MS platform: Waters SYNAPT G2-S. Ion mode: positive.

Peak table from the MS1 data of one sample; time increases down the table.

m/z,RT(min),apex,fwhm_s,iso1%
710.517,13.32,8.1e3,44,50
832.555,13.32,2.9e3,40,-
635.486,13.32,2.3e3,92,-
631.462,13.32,2.3e3,62,-
861.566,13.32,2.3e3,59,-
764.566,13.32,2.2e3,87,-
788.532,13.32,2.1e3,66,-
619.454,13.32,2.1e3,66,-
703.509,13.32,2.1e3,98,-
491.370,13.32,1.9e3,144,-
896.461,13.32,1.8e3,10,-
670.520,13.32,1.8e3,36,-
807.567,13.32,1.6e3,42,-
803.559,13.36,6.8e3,90,59
647.448,13.36,6.0e3,30,-
715.473,13.36,4.8e3,50,-
576.504,13.36,4.4e3,127,-
731.446,13.36,3.6e3,54,-
843.548,13.36,3.1e3,80,-
381.226,13.36,3.1e3,42,-
832.595,13.36,2.5e3,84,-
437.251,13.36,2.4e3,60,-
705.491,13.36,2.3e3,112,-
781.559,13.36,2.2e3,75,-
675.421,13.36,2.2e3,34,-
638.604,13.36,2.1e3,14,-
875.620,13.36,1.8e3,14,-
825.543,13.36,1.8e3,74,-
870.574,13.36,1.8e3,49,-
767.543,13.36,1.7e3,56,-
800.532,13.36,1.7e3,38,-
786.556,13.36,1.6e3,48,-
558.433,13.36,1.6e3,22,-
642.492,13.39,1.4e4,26,39
619.526,13.39,5.1e3,132,-
633.504,13.39,4.0e3,92,-
652.652,13.39,3.2e3,66,-
369.225,13.39,3.0e3,40,-
805.582,13.39,2.6e3,30,-
651.457,13.39,2.5e3,74,-
755.543,13.39,2.4e3,100,-
735.537,13.39,2.3e3,30,-
668.616,13.39,2.1e3,11,-
778.545,13.39,2.1e3,34,-
748.537,13.39,1.6e3,23,-
657.481,13.43,4.5e3,80,-
453.355,13.43,3.7e3,58,-
787.528,13.43,3.6e3,94,-
985.642,13.43,3.5e3,116,-
866.628,13.43,3.3e3,52,-
803.512,13.43,2.6e3,68,-
829.516,13.43,2.5e3,36,-
814.547,13.43,2.3e3,104,-
719.511,13.43,1.8e3,28,-
685.458,13.43,1.7e3,22,-
445.384,13.43,1.6e3,48,-
856.564,13.43,1.5e3,58,-
887.563,13.46,5.2e3,60,49
773.551,13.46,4.2e3,94,-
663.421,13.46,3.8e3,26,-
797.551,13.46,3.6e3,110,-
847.529,13.46,3.0e3,46,-
857.544,13.46,2.8e3,28,-
847.573,13.46,2.7e3,22,-
751.547,13.46,2.6e3,98,-
885.552,13.46,2.5e3,34,-
648.450,13.46,2.4e3,34,-
808.588,13.46,2.4e3,104,-
858.571,13.46,2.3e3,64,-
833.515,13.46,2.3e3,62,-
875.552,13.46,2.3e3,42,-
519.401,13.46,2.1e3,134,-
941.628,13.46,1.8e3,44,-
409.257,13.46,1.6e3,56,-
831.591,13.52,4.7e3,79,-
719.503,13.52,2.5e3,100,-
815.516,13.52,2.2e3,44,-
699.517,13.52,2.1e3,122,-
838.592,13.52,2.0e3,48,-
707.507,13.52,1.9e3,28,-
945.650,13.52,1.5e3,16,-
820.593,13.56,5.2e3,70,-
859.583,13.56,4.8e3,66,56
836.571,13.56,3.7e3,63,-
814.634,13.56,3.3e3,64,-
780.563,13.56,2.8e3,54,-
821.548,13.56,2.6e3,58,-
903.604,13.56,2.3e3,42,-
943.641,13.56,2.2e3,58,-
988.667,13.56,2.2e3,49,-
887.609,13.56,2.1e3,20,-
759.499,13.56,2.0e3,22,-
314.276,13.56,2.0e3,110,-
829.712,13.56,1.8e3,134,-
849.585,13.56,1.8e3,26,-
869.612,13.56,1.7e3,26,-
863.559,13.56,1.6e3,50,-
840.561,13.56,1.6e3,16,-
634.508,13.56,1.5e3,63,-
270.278,13.59,6.0e3,14,-
